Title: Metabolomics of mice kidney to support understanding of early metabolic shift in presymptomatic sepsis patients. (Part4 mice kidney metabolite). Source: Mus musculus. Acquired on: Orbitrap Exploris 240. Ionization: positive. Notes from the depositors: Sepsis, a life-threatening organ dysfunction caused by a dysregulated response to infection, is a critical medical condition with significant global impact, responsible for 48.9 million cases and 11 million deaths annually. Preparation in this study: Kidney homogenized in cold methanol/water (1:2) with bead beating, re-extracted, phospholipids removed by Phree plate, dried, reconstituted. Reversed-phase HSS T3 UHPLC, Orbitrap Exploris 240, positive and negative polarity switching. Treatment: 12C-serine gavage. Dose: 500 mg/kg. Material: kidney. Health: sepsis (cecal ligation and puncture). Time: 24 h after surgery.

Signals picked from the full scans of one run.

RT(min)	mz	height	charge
7.48	309.227	1.2e6	-
7.48	195.138	2.6e5	-
7.49	771.437	1.4e6	-
7.50	703.636	1.2e6	2
7.50	642.364	1.1e6	-
7.50	703.384	8.2e5	2
7.50	167.107	4.1e5	-
7.50	279.158	2.3e5	-
7.53	101.060	2.5e5	-
7.54	293.196	4.9e5	-
7.55	88.021	4.8e5	-
7.55	788.783	4.0e5	-
7.55	186.149	2.6e5	-
7.56	212.165	1.1e6	-
7.57	158.027	1.3e6	-
7.57	236.072	1.3e6	-
7.57	209.154	3.2e5	-
7.58	268.188	8.5e5	-
7.58	109.065	5.7e5	-
7.60	878.751	1.5e6	-
7.60	878.551	1.3e6	-
7.60	798.682	1.2e6	-
7.60	799.138	9.9e5	-
7.60	799.231	8.8e5	-
7.60	207.138	7.7e5	-
7.60	227.127	2.6e5	-
7.60	801.415	2.5e5	-
7.62	878.951	1.2e6	-
7.62	203.128	1.1e6	-
7.62	216.196	7.4e5	-
7.62	732.379	7.2e5	-
7.62	225.110	6.0e5	-
7.62	732.545	5.7e5	-
7.62	185.117	3.8e5	-
7.62	878.356	3.5e5	-
7.62	217.143	3.5e5	-
7.63	181.122	9.6e5	-
7.63	461.291	8.9e5	-
7.63	238.179	3.6e5	-
7.64	483.304	8.3e5	-
7.65	381.254	1.1e6	-
7.65	527.331	9.2e5	-
7.65	549.344	7.4e5	-
7.65	571.357	6.1e5	-
7.65	819.653	4.8e5	-
7.66	683.546	1.5e6	-
7.66	205.143	1.2e6	-
7.66	820.054	1.2e6	-
7.66	819.851	1.1e6	-
7.66	820.253	1.1e6	-
7.66	683.379	1.0e6	3
7.66	683.880	7.0e5	-
7.66	820.456	6.7e5	-
7.66	683.212	6.6e5	-
7.66	223.133	5.0e5	-
7.66	311.183	2.9e5	-
7.67	257.222	1.1e6	-
7.67	337.116	9.0e5	-
7.67	315.134	7.2e5	-
7.67	144.138	7.2e5	-
7.67	241.141	6.4e5	-
7.67	186.149	6.0e5	-
7.67	187.133	4.6e5	-
7.67	201.149	3.5e5	-
7.67	271.190	2.5e5	-
7.68	708.422	1.1e6	-
7.68	384.296	7.1e5	-
7.68	284.295	5.8e5	-
7.68	169.122	3.1e5	-
7.68	245.175	2.9e5	-
7.68	256.191	2.4e5	-
7.68	75.044	2.3e5	-
7.68	239.164	2.2e5	-
7.69	163.075	9.3e5	-
7.69	367.269	5.3e5	-
7.69	381.298	2.6e5	-
7.70	682.291	2.7e5	-
7.71	259.238	1.6e6	-
7.71	619.528	2.2e5	-
7.71	322.915	2.1e5	-
7.73	217.122	1.2e6	-
7.73	267.195	4.7e5	-
7.73	233.117	2.9e5	-
7.73	353.266	2.5e5	-
7.74	378.212	1.4e6	-
7.74	495.224	1.2e6	-
7.74	299.062	8.4e5	-
7.75	810.963	8.0e5	-
7.75	113.060	7.9e5	-
7.75	199.180	3.6e5	-
7.76	243.195	1.6e6	-
7.76	810.781	1.5e6	-
7.76	810.325	1.4e6	-
7.76	242.211	1.3e6	-
7.76	177.055	1.2e6	-
7.76	227.212	6.9e5	-
7.76	249.148	6.6e5	-
7.76	95.085	6.3e5	-
7.76	97.101	5.1e5	-
7.76	246.222	4.1e5	-
